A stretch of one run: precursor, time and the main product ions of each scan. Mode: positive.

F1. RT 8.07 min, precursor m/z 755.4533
184.073 999
579.537 28
751.524 27
752.512 76
753.516 26
755.455 225

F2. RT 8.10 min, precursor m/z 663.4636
622.029 140
663.465 999

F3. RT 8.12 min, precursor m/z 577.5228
109.101 28
337.210 22
575.309 20
575.412 999
577.521 135

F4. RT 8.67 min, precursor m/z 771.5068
164.009 94
184.071 93
195.003 999
577.518 127
578.519 85
603.533 456
604.533 117
605.551 69
627.535 72
631.568 168
725.510 89
768.554 95
769.503 89
769.547 129

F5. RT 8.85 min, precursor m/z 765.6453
164.009 66
184.074 999
185.077 175
186.076 73
195.002 107
236.150 56
482.388 58
500.401 233
501.397 80
577.521 164
578.522 61
627.526 61
762.592 89
765.643 427

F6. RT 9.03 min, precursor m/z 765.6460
164.008 50
184.074 999
185.075 180
186.077 83
195.005 154
482.389 85
500.395 364
501.397 75
577.514 120
578.523 46
605.554 48
627.533 53
762.596 140
765.640 464

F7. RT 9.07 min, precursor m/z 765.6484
164.009 97
184.073 999
185.076 130
186.078 111
195.003 162
236.149 99
482.385 74
500.394 365
501.401 114
577.519 137
578.525 72
762.589 102
763.599 67
765.646 549

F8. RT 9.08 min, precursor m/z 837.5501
95.085 35
109.100 29
123.120 25
184.075 87
239.233 71
240.056 29
265.248 37
339.285 31
575.502 247
576.502 94
577.519 999
578.466 28
578.523 395
579.523 130

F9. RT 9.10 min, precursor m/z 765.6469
184.073 999
185.078 275
186.077 84
195.004 83
236.150 52
500.395 305
501.401 95
502.408 65
575.505 53
577.521 142
578.521 56
762.594 150
763.623 56
765.643 481

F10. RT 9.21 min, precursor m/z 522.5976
520.590 28
522.597 999

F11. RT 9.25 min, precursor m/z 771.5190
164.009 165
184.073 422
195.003 999
577.519 126
601.520 224
603.535 353
604.532 132
605.552 132
627.536 102
631.564 386
632.567 149
633.586 96
769.554 106
771.513 186

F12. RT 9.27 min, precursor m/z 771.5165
120.964 98
164.007 111
184.073 534
195.003 999
601.518 226
603.534 456
605.555 97
631.570 591
632.566 317
725.514 113
768.552 177
769.506 85
769.553 118
771.521 183

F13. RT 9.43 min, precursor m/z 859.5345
184.074 449
265.252 53
283.019 999
284.019 69
577.522 199
578.525 125
599.502 90
600.506 54
601.524 98
603.535 465
604.537 192
856.690 62
857.686 59
859.532 297

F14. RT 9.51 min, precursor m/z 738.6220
184.074 715
185.076 100
236.152 71
467.413 81
474.378 139
475.390 72
482.384 64
500.395 135
599.500 83
601.519 518
602.521 150
603.540 94
735.560 82
738.624 999

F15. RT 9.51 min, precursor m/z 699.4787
95.086 73
149.134 45
184.075 63
263.237 45
265.253 48
337.270 55
599.501 237
600.506 131
601.514 316
602.511 63
603.536 488
604.536 156
605.547 42
699.477 999

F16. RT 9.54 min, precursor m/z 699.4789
135.118 53
263.241 88
265.252 84
337.270 108
338.275 61
577.526 70
599.504 433
600.499 124
601.526 242
602.527 96
603.534 343
604.537 157
699.474 999

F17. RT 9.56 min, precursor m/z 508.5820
256.296 28
506.565 31
508.582 999

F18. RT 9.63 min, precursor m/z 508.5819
507.335 20
508.583 999

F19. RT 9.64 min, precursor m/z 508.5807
286.302 20
508.581 999

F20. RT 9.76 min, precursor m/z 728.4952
184.073 197
337.109 73
591.535 87
621.435 40
728.498 999

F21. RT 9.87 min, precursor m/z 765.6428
124.999 23
184.073 999
185.077 252
186.078 102
236.149 21
500.397 95
501.397 22
761.587 20
762.592 141
763.600 34
765.645 132

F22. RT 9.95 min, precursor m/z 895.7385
184.074 105
319.226 53
321.241 50
577.523 44
597.489 33
599.501 48
601.521 98
602.517 30
615.500 71
616.490 26
617.523 41
639.499 28
893.718 288
895.735 999

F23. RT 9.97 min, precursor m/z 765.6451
125.000 20
184.073 999
185.076 237
186.077 92
500.394 45
762.592 122
763.594 32
765.643 70

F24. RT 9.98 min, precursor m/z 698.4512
95.086 48
155.009 73
265.255 65
339.260 58
599.501 188
600.504 70
601.519 73
602.531 48
603.531 274
604.537 55
605.542 49
675.461 76
675.951 67
698.452 999

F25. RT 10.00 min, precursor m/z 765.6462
124.999 24
184.073 999
185.076 248
186.078 100
500.396 56
762.592 124
763.594 30
765.644 85

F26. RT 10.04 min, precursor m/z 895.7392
184.073 162
319.222 29
321.242 46
599.509 40
600.507 28
601.517 144
602.525 35
615.497 102
616.510 33
617.519 46
618.514 30
639.492 43
893.721 389
895.733 999

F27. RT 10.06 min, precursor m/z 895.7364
184.072 134
319.223 35
321.239 51
575.499 29
597.482 36
599.505 68
601.516 109
602.525 37
603.544 28
615.494 57
617.512 69
639.496 29
893.719 402
895.734 999

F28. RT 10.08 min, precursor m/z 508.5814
506.562 14
508.582 999

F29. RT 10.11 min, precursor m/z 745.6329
184.073 999
185.076 49
195.003 24
265.250 40
308.298 69
339.291 36
577.519 39
601.516 32
603.536 93
604.536 34
605.551 687
606.553 289
607.560 71
745.630 405

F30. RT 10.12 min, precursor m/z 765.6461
124.999 21
184.073 999
185.077 243
186.078 105
500.395 86
501.400 26
762.592 134
763.595 34
765.643 125

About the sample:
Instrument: maXis
Study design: Global FoodOmics survey of grain, nut, seed and legume foods, each extracted with ethanol and profiled by untargeted LC-MS/MS. The runs compare food types; no intervention is applied.
Run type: blank
Method: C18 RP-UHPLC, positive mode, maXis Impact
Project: GFOP - Food - Plate11 grain nut
MassIVE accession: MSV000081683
